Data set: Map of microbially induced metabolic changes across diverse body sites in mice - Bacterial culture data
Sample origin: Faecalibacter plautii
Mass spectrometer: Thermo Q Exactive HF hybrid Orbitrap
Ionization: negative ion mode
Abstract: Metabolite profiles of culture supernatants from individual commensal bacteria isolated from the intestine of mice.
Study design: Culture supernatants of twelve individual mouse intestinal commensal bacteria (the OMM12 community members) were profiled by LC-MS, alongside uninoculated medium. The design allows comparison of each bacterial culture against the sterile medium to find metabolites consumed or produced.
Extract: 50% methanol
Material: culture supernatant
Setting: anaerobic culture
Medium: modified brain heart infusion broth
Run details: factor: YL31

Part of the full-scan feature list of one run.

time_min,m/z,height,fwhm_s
0.83,125.035,5.0e4,5
0.83,106.041,2.0e4,4
0.83,178.050,1.6e4,5
0.83,293.175,1.3e4,3
0.84,100.926,6.2e4,4
0.84,117.055,4.2e4,3
0.84,189.920,4.2e4,4
0.84,158.045,4.1e4,2
0.84,127.039,3.0e4,3
0.84,101.941,2.8e4,9
0.84,97.931,2.6e4,11
0.84,454.983,2.5e4,2
0.84,145.931,2.1e4,9
0.84,118.924,1.8e4,13
0.84,136.051,1.3e4,11
0.85,125.024,7.1e4,3
0.85,138.055,5.0e4,3
0.85,111.081,3.5e4,2
0.85,214.107,3.4e4,2
0.85,124.040,2.5e4,3
0.85,198.058,2.5e4,2
0.85,173.081,2.2e4,4
0.85,208.097,1.9e4,3
0.85,150.889,1.2e4,9
0.87,83.025,8.9e4,3
0.87,313.835,5.3e4,10
0.87,329.232,5.0e4,9
0.87,110.024,4.1e4,5
0.88,162.055,3.1e4,6
0.88,100.926,2.7e4,3
0.88,245.848,2.1e4,5
0.88,110.035,2.1e4,11
0.88,310.840,2.1e4,11
0.88,202.856,1.7e4,5
0.88,241.028,1.1e4,5
0.89,140.035,6.0e4,6
0.89,214.086,2.4e4,4
0.89,184.061,1.6e4,7
0.90,187.097,3.8e4,4
0.90,225.112,1.7e4,6
0.90,83.930,1.3e4,11
0.90,87.008,1.2e4,20
0.90,153.030,1.1e4,5
0.92,109.029,8.1e4,3
0.92,153.019,2.7e4,3
0.92,139.944,1.6e4,8
0.92,245.006,1.6e4,4
0.92,305.967,1.4e4,3
0.92,101.924,1.3e4,11
0.92,184.934,1.3e4,5
0.92,321.885,1.3e4,5
0.92,328.957,1.2e4,3
0.92,164.071,1.1e4,8
0.93,183.933,1.0e5,9
0.93,103.040,5.0e4,4
0.93,128.959,4.3e4,10
0.93,157.011,4.0e4,5
0.93,84.009,3.1e4,9
0.93,268.079,2.0e4,2
0.93,188.949,1.7e4,9
0.93,300.016,1.5e4,3
0.93,283.074,1.3e4,3
0.93,246.846,1.2e4,8
0.93,116.035,1.2e4,8
0.93,159.065,1.1e4,8
0.94,128.035,7.9e4,5
0.94,83.025,6.5e4,5
0.94,197.045,2.8e4,4
0.94,309.144,2.3e4,5
0.94,235.925,1.6e4,11
0.94,102.948,1.5e4,8
0.94,102.956,1.5e4,6
0.94,268.115,1.1e4,3
0.95,146.938,8.3e4,12
0.95,131.034,7.4e4,4
0.95,233.048,5.1e4,5
0.95,201.801,4.4e4,7
0.95,297.732,3.5e4,6
0.95,137.035,2.7e4,18
0.95,318.206,2.3e4,5
0.95,193.815,1.9e4,8
0.95,119.050,1.8e4,5
0.97,295.735,2.6e4,5
0.97,115.943,2.5e4,5
0.97,100.914,2.2e4,12
0.97,182.988,2.0e4,5
0.97,255.790,1.9e4,8
0.98,236.816,5.7e4,7
0.98,101.024,4.9e4,5
0.98,235.819,4.0e4,6
0.98,253.793,3.3e4,7
0.98,100.952,3.0e4,5
0.98,137.024,2.6e4,7
0.98,111.041,2.2e4,3
0.98,124.040,2.1e4,6
0.98,330.103,2.1e4,14
0.98,232.824,1.7e4,11
0.98,255.821,1.5e4,13
0.98,201.957,1.2e4,8
0.98,237.816,1.0e4,8
